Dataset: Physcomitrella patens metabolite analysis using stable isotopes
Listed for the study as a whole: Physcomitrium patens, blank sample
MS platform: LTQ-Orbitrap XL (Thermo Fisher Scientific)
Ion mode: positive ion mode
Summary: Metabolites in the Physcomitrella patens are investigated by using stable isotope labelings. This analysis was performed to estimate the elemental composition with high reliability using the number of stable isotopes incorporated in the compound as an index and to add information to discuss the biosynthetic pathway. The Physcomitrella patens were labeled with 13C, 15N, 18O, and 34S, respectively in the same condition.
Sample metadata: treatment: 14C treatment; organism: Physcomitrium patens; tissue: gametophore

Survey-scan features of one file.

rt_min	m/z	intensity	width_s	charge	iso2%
37.20	294.264	1.6e6	18	1	1
37.20	266.233	1.4e6	23	1	-
37.24	249.206	5.1e6	18	1	1
37.85	256.300	1.6e6	9	1	2
38.06	225.196	1.4e7	11	1	1
38.06	449.385	3.3e6	9	1	4
38.06	602.419	2.3e6	15	-	-
38.06	603.423	2.2e6	15	-	-
38.06	601.416	2.2e6	15	-	-
38.06	600.413	1.8e6	15	-	-
38.06	604.426	1.8e6	15	-	-
38.06	599.410	1.6e6	18	-	-
38.06	605.430	1.3e6	15	-	-
38.50	330.337	1.2e6	12	1	-
39.63	680.486	1.2e6	51	1	8
39.75	522.347	1.2e6	11	-	-
39.75	521.344	1.1e6	11	-	-
40.38	215.158	6.9e6	11	1	4
40.70	602.419	2.9e6	13	-	-
40.70	603.423	2.8e6	13	-	-
40.70	601.416	2.6e6	13	-	-
40.70	604.426	2.2e6	13	-	-
40.70	600.413	2.0e6	13	-	-
40.70	605.429	1.6e6	13	-	-
40.70	599.410	1.3e6	13	-	-
40.70	606.433	1.1e6	13	-	-
40.83	284.331	1.9e6	10	1	2
41.16	272.245	3.6e6	14	-	-
41.16	273.249	3.2e6	14	-	-
41.16	274.252	2.2e6	14	-	-
41.16	271.242	2.1e6	14	-	-
41.16	275.256	1.2e6	14	-	-
41.35	358.368	1.1e6	12	1	-
41.64	440.411	1.3e6	12	1	4
42.30	586.433	4.6e6	14	-	-
42.30	587.437	4.2e6	14	-	-
42.30	585.430	4.1e6	14	-	-
42.30	588.440	3.4e6	14	-	-
42.30	497.351	3.3e6	14	-	-
42.30	498.354	3.1e6	14	-	-
42.30	584.427	2.9e6	14	-	-
42.30	496.347	2.7e6	14	-	-
42.30	589.443	2.5e6	12	-	-
42.30	499.357	2.4e6	12	-	-
42.30	583.423	2.0e6	14	-	-
42.30	590.447	1.8e6	12	-	-
42.30	500.361	1.4e6	12	-	-
42.30	591.450	1.2e6	14	-	-
43.82	790.536	2.3e6	39	1	11
44.09	468.448	2.1e6	11	1	4
44.12	200.204	2.5e6	7	-	-
44.27	200.204	1.9e7	14	1	1
45.74	678.476	3.6e6	38	1	-
46.94	852.542	1.6e6	27	-	-
47.05	338.343	3.1e6	24	1	-
47.42	338.347	5.2e6	47	1	2
48.83	601.430	3.9e6	36	1	9
48.97	284.297	1.8e6	28	1	2
49.39	226.160	2.9e6	11	1	1
49.61	228.233	5.1e6	14	1	1
49.95	601.427	5.0e6	29	1	10
49.95	762.494	1.5e6	26	1	12
50.46	274.160	2.2e6	13	1	2
50.50	585.453	2.2e6	33	1	8
51.27	589.485	1.1e6	41	1	8
51.79	280.264	1.9e6	12	1	2
54.31	583.416	4.4e6	25	1	-
54.40	604.428	3.1e6	37	-	-
54.40	599.411	3.0e6	33	-	-
54.40	606.435	1.6e6	35	-	-
54.43	602.421	4.2e6	37	-	-
54.43	603.425	3.9e6	37	-	-
54.43	601.418	3.9e6	37	-	-
54.43	600.415	3.3e6	37	-	-
54.43	605.432	2.3e6	35	-	-
54.43	607.438	1.0e6	35	-	-
54.60	282.222	1.1e7	13	1	2
55.32	282.284	2.4e6	17	1	2
56.43	596.294	1.2e6	15	-	-
56.43	595.290	1.2e6	15	-	-
56.43	597.297	1.1e6	15	-	-
